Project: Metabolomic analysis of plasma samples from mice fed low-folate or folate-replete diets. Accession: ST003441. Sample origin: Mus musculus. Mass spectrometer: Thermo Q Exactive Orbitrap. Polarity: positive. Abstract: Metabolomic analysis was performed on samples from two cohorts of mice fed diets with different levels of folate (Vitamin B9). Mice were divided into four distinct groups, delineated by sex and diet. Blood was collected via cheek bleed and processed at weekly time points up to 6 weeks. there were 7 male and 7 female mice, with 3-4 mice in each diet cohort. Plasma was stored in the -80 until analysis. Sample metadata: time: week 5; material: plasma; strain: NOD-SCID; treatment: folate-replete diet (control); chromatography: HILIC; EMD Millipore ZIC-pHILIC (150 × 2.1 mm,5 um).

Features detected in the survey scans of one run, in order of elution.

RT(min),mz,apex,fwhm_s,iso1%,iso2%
0.10,166.086,7.5e4,46,-,-
0.16,101.071,2.3e5,6,-,-
0.18,86.951,5.2e4,11,-,-
0.20,229.191,5.5e4,7,-,-
0.22,90.066,6.1e4,22,-,-
0.22,816.702,5.4e4,13,-,-
0.24,84.508,8.1e4,8,-,-
0.24,179.093,6.9e4,31,-,-
0.26,880.743,5.6e4,12,-,-
0.26,209.154,5.1e4,29,-,-
0.28,84.396,7.1e4,5,-,-
0.30,71.085,6.0e4,14,-,-
0.32,212.109,9.5e4,10,-,-
0.34,135.061,1.3e5,27,-,-
0.34,175.098,6.3e4,46,-,-
0.34,248.151,5.1e4,7,-,-
0.36,87.511,7.2e4,16,-,-
0.36,142.123,6.4e4,83,-,-
0.36,211.097,5.2e4,17,-,-
0.38,851.787,6.6e4,21,-,-
0.38,120.066,6.1e4,18,-,-
0.38,258.153,6.0e4,5,-,-
0.38,71.085,5.6e4,24,-,-
0.40,151.098,3.4e5,10,-,-
0.40,948.798,5.9e4,8,-,-
0.42,123.040,5.3e4,23,-,-
0.44,84.396,8.2e4,16,-,-
0.44,187.108,5.2e4,14,-,-
0.46,167.093,7.1e4,8,-,-
0.46,240.123,6.6e4,16,-,-
0.46,165.077,6.6e4,25,-,-
0.46,123.067,5.3e4,13,-,-
0.48,87.092,3.4e5,7,-,-
0.48,153.114,2.9e5,8,-,-
0.48,139.098,1.1e5,23,-,-
0.48,115.087,7.7e4,27,-,-
0.48,89.071,7.3e4,35,-,-
0.48,174.157,5.3e4,12,-,-
0.48,177.113,5.2e4,7,-,-
0.50,212.105,2.3e5,21,-,-
0.52,103.087,4.9e5,11,-,-
0.52,194.137,5.4e4,6,-,-
0.52,198.149,5.1e4,17,-,-
0.54,128.107,5.7e4,11,-,-
0.56,87.511,7.1e4,7,-,-
0.56,837.614,5.9e4,35,-,-
0.56,396.168,5.3e4,31,-,-
0.60,212.015,1.1e5,27,-,-
0.60,116.017,6.4e4,12,-,-
0.60,117.066,5.9e4,5,-,-
0.60,227.103,5.8e4,21,-,-
0.62,90.066,5.6e4,22,-,-
0.64,135.097,2.8e5,25,-,-
0.64,155.082,7.2e4,65,-,-
0.64,880.743,5.2e4,6,-,-
0.66,406.203,7.2e4,82,-,-
0.66,257.165,6.5e4,29,-,-
0.66,388.196,6.1e4,7,-,-
0.66,901.724,5.6e4,31,-,-
0.68,882.758,6.8e4,12,-,-
0.68,179.126,5.2e4,17,-,-
0.70,212.112,6.0e4,11,-,-
0.72,146.081,5.9e4,49,-,-
0.74,212.106,2.7e5,13,-,-
0.74,135.097,2.5e5,23,-,-
0.74,212.081,1.5e5,54,-,-
0.74,438.379,6.3e4,27,-,-
0.74,462.146,5.8e4,51,-,-
0.74,328.202,5.4e4,51,-,-
0.74,72.044,5.3e4,21,-,-
0.76,135.107,2.8e5,23,-,-
0.76,147.984,8.8e4,72,-,-
0.76,168.113,6.1e4,72,-,-
0.76,71.085,5.7e4,13,-,-
0.78,84.396,7.4e4,12,-,-
0.80,104.071,6.2e5,45,-,-
0.80,300.144,5.1e4,33,-,-
0.82,135.097,2.7e5,21,-,-
0.82,123.067,8.5e4,37,-,-
0.82,617.179,6.4e4,16,-,-
0.82,153.102,5.7e4,14,-,-
0.82,191.093,5.4e4,10,-,-
0.84,134.071,5.5e4,54,-,-
0.84,229.191,5.3e4,25,-,-
0.86,400.887,7.3e4,83,-,-
0.86,138.055,6.0e4,62,-,-
0.86,287.222,5.5e4,13,-,-
0.88,127.075,5.3e4,25,-,-
0.90,153.066,7.3e4,53,-,-
0.90,205.109,6.4e4,16,-,-
0.90,421.322,6.0e4,71,-,-
0.92,284.197,7.1e4,33,-,-
0.94,318.300,7.1e4,24,-,-
0.94,235.169,6.4e4,80,-,-
0.94,187.108,5.6e4,19,-,-
0.94,71.085,5.3e4,14,-,-
0.96,103.087,4.1e5,8,-,-
0.96,97.076,2.3e5,5,-,-
0.96,115.087,1.0e5,21,-,-
0.96,89.071,7.5e4,8,-,-
0.96,82.065,6.3e4,33,-,-
0.96,262.144,6.2e4,35,-,-
0.96,421.173,5.8e4,37,-,-
0.96,882.757,5.6e4,11,-,-
0.98,172.170,7.7e4,69,-,-
0.98,151.123,5.8e4,60,-,-
0.98,186.149,5.6e4,33,-,-
0.98,851.786,5.5e4,14,-,-
0.98,152.071,5.3e4,33,-,-
1.00,137.108,8.1e4,34,-,-
1.00,84.396,6.6e4,10,-,-
1.00,227.103,6.2e4,14,-,-
1.00,147.081,5.7e4,40,-,-
1.00,248.151,5.2e4,7,-,-
1.02,396.168,5.5e4,22,-,-
1.02,90.066,5.2e4,12,-,-
1.04,112.076,6.4e4,33,-,-
1.04,903.739,5.7e4,37,-,-
1.04,905.754,5.6e4,33,-,-
1.04,732.553,5.4e4,13,-,-
1.06,151.097,3.5e5,5,-,-
1.06,113.090,8.1e4,36,-,-
1.06,227.139,5.4e4,29,-,-
1.08,169.086,8.4e4,74,-,-
1.08,157.097,6.0e4,40,-,-
1.08,135.081,5.3e4,11,-,-
1.08,181.123,5.1e4,6,-,-
1.10,157.170,5.2e4,27,-,-
1.10,230.118,5.1e4,22,-,-
1.12,212.105,2.5e5,12,-,-
1.12,135.107,2.3e5,31,-,-
1.12,212.081,1.2e5,12,-,-
1.12,164.093,6.4e4,16,-,-
1.12,338.161,6.0e4,57,-,-
1.12,331.201,5.2e4,22,-,-
1.14,103.955,1.9e5,90,-,-
1.14,242.158,5.5e4,10,-,-
1.16,103.087,4.3e5,16,-,-
1.16,87.092,2.9e5,6,-,-
1.16,128.118,2.1e5,10,-,-
1.18,135.097,2.1e5,28,-,-
1.18,137.082,1.7e5,12,-,-
1.18,167.093,8.7e4,11,-,-
1.18,179.093,8.4e4,29,-,-
1.18,199.217,7.4e4,49,-,-
1.18,232.118,5.9e4,36,-,-
1.18,815.633,5.5e4,25,-,-
1.20,135.106,2.1e5,34,-,-
1.20,135.109,7.3e4,14,-,-
1.20,220.182,6.0e4,24,-,-
1.20,215.103,5.9e4,27,-,-
1.20,155.093,5.2e4,12,-,-
1.20,173.081,5.1e4,7,-,-
1.22,212.128,9.1e4,55,-,-
1.26,172.072,1.6e5,7,-,-
1.26,130.032,7.5e4,76,-,-
1.26,89.071,6.2e4,21,-,-
1.26,239.149,6.1e4,37,-,-
1.26,895.713,5.5e4,28,-,-
1.28,104.071,6.0e5,24,-,-
1.28,212.106,2.4e5,12,-,-
1.28,235.913,2.3e5,76,-,-
1.28,237.911,7.2e4,45,-,-
1.28,120.066,6.8e4,41,-,-
1.28,421.200,5.6e4,34,-,-
1.30,921.772,6.1e4,13,-,-
1.34,112.051,5.4e4,19,-,-
1.36,166.086,8.1e4,7,-,-
1.38,244.119,6.8e4,17,-,-
1.38,246.134,5.2e4,8,-,-
1.40,98.071,4.0e5,6,-,-
1.40,212.081,1.2e5,14,-,-
1.40,137.071,6.5e4,33,-,-
1.40,141.091,5.9e4,16,-,-
1.40,127.075,5.1e4,21,-,-
1.42,85.076,4.6e5,5,-,-
1.42,145.986,1.9e5,84,-,-
1.42,135.110,6.6e4,21,-,-
1.42,240.123,5.8e4,34,-,-
1.44,135.097,3.1e5,34,-,-
1.44,84.508,7.9e4,13,-,-
1.44,116.017,7.1e4,11,-,-
1.50,902.574,3.9e5,7,-,-
1.50,601.518,3.4e5,5,-,-
1.50,576.503,3.1e5,6,-,-
1.50,836.544,2.6e5,7,-,-
1.52,603.535,5.9e5,5,36,-
1.52,575.503,4.6e5,9,-,-
1.52,87.285,4.6e5,22,-,-
1.52,878.570,3.1e5,9,-,-
1.52,625.518,3.0e5,8,-,-
1.54,723.541,6.0e5,9,82,-
1.54,766.536,5.4e5,13,-,-
1.56,429.372,5.9e5,10,-,-
1.56,694.518,5.8e5,10,92,-
1.56,752.558,5.5e5,18,57,-
1.56,740.521,5.2e5,15,-,-
1.56,748.525,4.6e5,17,-,-
1.56,882.584,4.0e5,12,-,-
1.56,86.727,3.5e5,7,-,-
